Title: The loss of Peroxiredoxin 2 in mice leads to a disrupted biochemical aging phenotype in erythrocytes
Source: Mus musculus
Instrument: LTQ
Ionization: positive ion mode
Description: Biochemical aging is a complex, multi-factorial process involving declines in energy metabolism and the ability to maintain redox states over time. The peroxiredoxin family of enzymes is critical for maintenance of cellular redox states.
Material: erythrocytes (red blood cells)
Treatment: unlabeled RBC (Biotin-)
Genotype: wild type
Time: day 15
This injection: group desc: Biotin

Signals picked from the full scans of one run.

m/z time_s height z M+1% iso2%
744.5 375 4.5e4 - - -
251.2 375 3.8e4 - - -
838.4 375 3.4e4 - - -
328.2 375 3.4e4 - - -
780.4 375 3.2e4 1 62 -
551.8 375 3.1e4 - - -
290.1 375 2.9e4 - - -
531.2 375 2.7e4 - - -
281.2 375 2.5e4 - - -
534.4 375 2.2e4 - - -
620.1 375 2.2e4 - - -
460.5 375 2.1e4 - - -
846.4 375 1.9e4 - - -
276.1 375 1.7e4 - - -
558.6 375 1.7e4 - - -
306.8 376 6.8e4 - - -
503.2 376 6.4e4 - - -
847.8 376 4.1e4 - - -
860.0 376 4.1e4 - - -
496.0 376 3.7e4 - - -
818.0 376 3.3e4 - - -
400.3 376 3.0e4 - - -
849.1 376 3.0e4 - - -
345.1 376 2.8e4 - - -
784.9 376 2.8e4 - - -
289.1 376 2.6e4 - - -
686.3 376 2.4e4 - - -
525.5 376 2.3e4 - - -
884.6 376 1.9e4 - - -
633.2 376 1.9e4 - - -
536.4 376 1.6e4 - - -
465.3 376 1.2e4 - - -
468.1 376 7.1e4 1 35 -
477.9 376 6.7e4 - - -
437.0 376 6.5e4 - - -
297.1 376 3.4e4 - - -
286.3 376 2.7e4 - - -
368.3 376 2.7e4 - - -
451.3 376 2.7e4 - - -
904.6 376 2.6e4 - - -
376.2 376 2.4e4 - - -
630.1 376 2.3e4 - - -
550.5 376 2.2e4 - - -
615.8 376 2.0e4 - - -
321.4 376 1.8e4 - - -
584.1 376 1.7e4 - - -
697.3 376 1.7e4 - - -
877.9 376 1.6e4 - - -
436.2 376 8.6e4 - - -
329.4 376 4.2e4 - - -
430.6 376 2.4e4 - - -
464.1 376 2.3e4 - - -
541.3 376 2.1e4 - - -
502.1 376 1.8e4 - - -
687.5 376 1.7e4 - - -
571.7 376 1.7e4 - - -
917.3 376 1.2e4 - - -
826.9 377 8.4e4 - - -
824.0 377 8.1e4 - - -
666.1 377 7.5e4 - - -
179.1 377 6.9e4 - - -
850.4 377 6.2e4 - - -
429.1 377 3.5e4 - - -
334.6 377 3.3e4 - - -
220.1 377 3.2e4 - - -
305.3 377 3.0e4 - - -
548.5 377 2.9e4 - - -
774.6 377 2.8e4 - - -
272.1 377 2.8e4 - - -
494.2 377 2.1e4 - - -
612.2 377 2.1e4 - - -
341.2 377 2.0e4 - - -
664.3 377 2.0e4 - - -
627.1 377 1.9e4 - - -
794.7 377 1.9e4 - - -
714.4 377 1.7e4 - - -
586.2 377 1.7e4 - - -
363.1 377 1.6e4 - - -
487.6 377 1.5e4 - - -
760.8 377 1.4e4 - - -
522.2 377 1.2e4 - - -
513.5 377 1.2e4 - - -
412.8 377 3.8e4 - - -
299.1 377 2.9e4 - - -
291.1 377 2.6e4 - - -
476.6 377 2.4e4 - - -
242.3 377 1.8e4 - - -
319.8 377 1.8e4 - - -
552.4 377 1.6e4 - - -
821.1 377 1.2e4 - - -
332.7 377 4.8e4 - - -
269.1 377 2.9e4 - - -
296.1 377 2.6e4 - - -
457.3 377 2.6e4 - - -
342.8 377 2.2e4 - - -
607.8 377 1.9e4 - - -
819.5 377 1.1e4 - - -
323.2 378 5.0e4 - - -
546.1 378 5.0e4 - - -
330.9 378 4.2e4 - - -
213.0 378 3.4e4 - - -
271.1 378 3.0e4 - - -
221.1 378 2.7e4 - - -
302.0 378 2.2e4 - - -
325.4 378 4.7e4 - - -
130.2 378 4.5e4 - - -
803.7 378 1.8e4 - - -
453.2 378 1.8e4 - - -
264.1 378 1.8e4 - - -
386.3 378 1.6e4 - - -
203.0 379 7.0e4 - - -
329.1 379 3.4e4 - - -
578.0 379 1.7e4 - - -
366.4 379 1.6e4 - - -
245.2 379 4.3e4 - - -
192.1 379 4.1e4 - - -
231.1 379 3.1e4 - - -
230.1 379 2.9e4 - - -
287.1 379 2.5e4 - - -
286.1 379 2.3e4 - - -
243.1 379 2.3e4 - - -
292.1 379 2.0e4 - - -
275.1 379 1.9e4 - - -
374.6 379 1.2e4 - - -
334.1 379 1.1e4 - - -
229.1 379 8.2e4 - - -
385.4 379 3.7e4 - - -
215.1 379 3.5e4 - - -
390.5 379 3.4e4 - - -
232.1 379 3.1e4 - - -
307.1 379 2.9e4 - - -
225.1 379 2.6e4 - - -
172.1 380 7.8e4 - - -
255.1 380 3.6e4 - - -
403.4 380 3.2e4 - - -
257.1 380 3.1e4 - - -
188.1 380 2.8e4 - - -
190.2 380 2.5e4 - - -
253.1 380 2.2e4 - - -
274.1 380 2.2e4 - - -
258.1 380 2.0e4 - - -
263.1 380 2.0e4 - - -
418.4 380 1.9e4 - - -
242.1 380 1.8e4 - - -
320.4 380 1.5e4 - - -
278.3 380 4.0e4 - - -
228.2 380 3.7e4 - - -
284.1 380 2.3e4 - - -
343.8 380 1.7e4 - - -
362.9 380 1.3e4 - - -
432.3 380 1.2e4 - - -
256.2 381 3.7e4 - - -
309.9 381 2.2e4 - - -
238.1 381 1.9e4 - - -
496.9 381 1.2e4 - - -
259.2 381 2.6e4 - - -
244.1 381 2.5e4 - - -
216.1 381 2.4e4 - - -
340.5 381 1.9e4 - - -
607.2 381 1.7e4 - - -
341.5 381 1.2e4 - - -
171.2 381 5.8e4 - - -
332.2 381 1.7e4 - - -
353.1 381 1.6e4 - - -
261.0 381 1.5e4 - - -
380.1 381 1.2e4 - - -
348.2 381 1.2e4 - - -
124.1 382 6.2e4 - - -
288.1 382 2.7e4 - - -
254.1 382 2.6e4 - - -
241.1 382 2.6e4 - - -
233.1 382 2.5e4 - - -
406.2 382 1.4e4 - - -
185.1 382 9.5e4 - - -
184.1 382 8.0e4 - - -
202.0 382 7.3e4 - - -
186.1 382 7.1e4 - - -
114.2 382 5.8e4 - - -
162.1 382 3.3e4 - - -
262.1 382 3.2e4 - - -
404.7 382 1.5e4 - - -
327.4 382 1.1e4 - - -
152.1 383 9.6e4 - - -
136.2 383 5.5e4 - - -
313.0 383 3.2e4 - - -
309.0 383 2.8e4 - - -
134.2 383 2.6e4 - - -
363.7 383 2.4e4 1 39 24
248.1 383 1.9e4 - - -
303.1 383 1.5e4 - - -
339.9 383 1.5e4 - - -
210.9 383 4.7e4 - - -
193.2 383 4.1e4 - - -
326.4 383 1.8e4 - - -
526.2 383 3.3e4 - - -
283.2 383 2.6e4 - - -
365.1 383 1.3e4 - - -
322.3 383 1.3e4 - - -
339.2 383 1.3e4 - - -
468.9 384 2.6e4 - - -
393.3 384 2.0e4 - - -
298.0 384 3.2e4 - - -
316.0 384 1.8e4 - - -
406.8 384 1.6e4 - - -
375.5 384 1.6e4 - - -
340.5 384 1.5e4 - - -
410.9 385 7.0e4 - - -
370.4 385 1.5e4 - - -
327.2 385 1.1e4 - - -
806.3 385 2.4e4 - - -
311.1 386 2.0e4 - - -
265.1 386 1.6e4 - - -
214.1 386 2.7e4 - - -
377.8 386 2.2e4 - - -
368.7 386 1.3e4 - - -
170.1 387 4.3e4 - - -
369.3 387 3.6e4 - - -
482.8 387 2.2e4 - - -
314.2 388 1.5e4 - - -
336.2 388 2.6e4 - - -
412.2 389 2.4e4 - - -
259.2 389 2.0e4 - - -
209.2 389 4.0e4 - - -
194.0 391 8.4e4 - - -
259.9 391 3.7e4 - - -
410.1 392 1.6e4 - - -
805.9 392 1.1e4 - - -
393.3 393 1.2e4 - - -
409.2 393 1.1e4 - - -
805.0 393 1.3e4 - - -
328.2 393 1.2e4 - - -
336.5 395 3.1e4 - - -
126.1 395 2.6e4 - - -
411.9 396 1.9e4 - - -
394.5 397 9.2e4 - - -
116.2 397 5.1e4 - - -
410.6 402 1.5e4 - - -
337.1 402 1.2e4 - - -
140.2 403 3.0e4 - - -
371.0 403 1.3e4 - - -
411.1 403 1.9e4 - - -
195.2 405 6.5e4 - - -
323.3 407 1.2e4 - - -
126.1 408 3.4e4 - - -
145.1 410 9.7e4 - - -
105.1 410 9.3e4 - - -
115.2 410 8.9e4 - - -
113.2 410 7.5e4 - - -
104.2 410 7.5e4 - - -
116.2 410 7.4e4 - - -
394.5 410 7.1e4 - - -
132.2 410 7.1e4 - - -
103.2 410 7.1e4 - - -
143.1 410 6.8e4 - - -
178.0 410 6.7e4 - - -
140.2 410 6.7e4 - - -
128.2 410 6.3e4 - - -
123.1 410 6.0e4 - - -
121.1 410 6.0e4 - - -
146.2 410 5.8e4 - - -
161.1 410 5.6e4 - - -
159.1 410 5.5e4 - - -
144.2 410 5.4e4 - - -
117.1 410 5.3e4 - - -
120.2 410 5.0e4 - - -
101.2 410 4.8e4 - - -
141.2 410 4.4e4 - - -
107.2 410 4.2e4 - - -
119.1 410 4.2e4 - - -
137.1 410 4.1e4 - - -
118.2 410 4.0e4 - - -
139.1 410 3.9e4 - - -
138.2 410 3.5e4 - - -
156.1 410 3.5e4 - - -
160.1 410 3.5e4 - - -
142.2 410 3.4e4 - - -
278.3 410 3.4e4 - - -
106.2 410 3.2e4 - - -
122.2 410 3.2e4 - - -
154.1 410 2.9e4 - - -
158.2 410 2.9e4 - - -
112.2 410 2.8e4 - - -
111.2 410 2.7e4 - - -
125.2 410 2.4e4 - - -
99.2 410 2.0e4 - - -
110.1 410 2.0e4 - - -
265.0 410 1.4e4 - - -
108.2 410 1.3e4 - - -
252.0 410 1.3e4 - - -
109.2 410 1.3e4 - - -
261.0 410 1.2e4 - - -
266.1 410 1.1e4 - - -
410.7 413 1.3e4 - - -
411.7 414 1.4e4 - - -
412.1 420 1.1e4 - - -
329.5 421 1.3e4 - - -
148.1 428 9.1e4 - - -
411.2 429 1.9e4 - - -
394.5 434 6.1e4 - - -
411.4 442 1.9e4 - - -
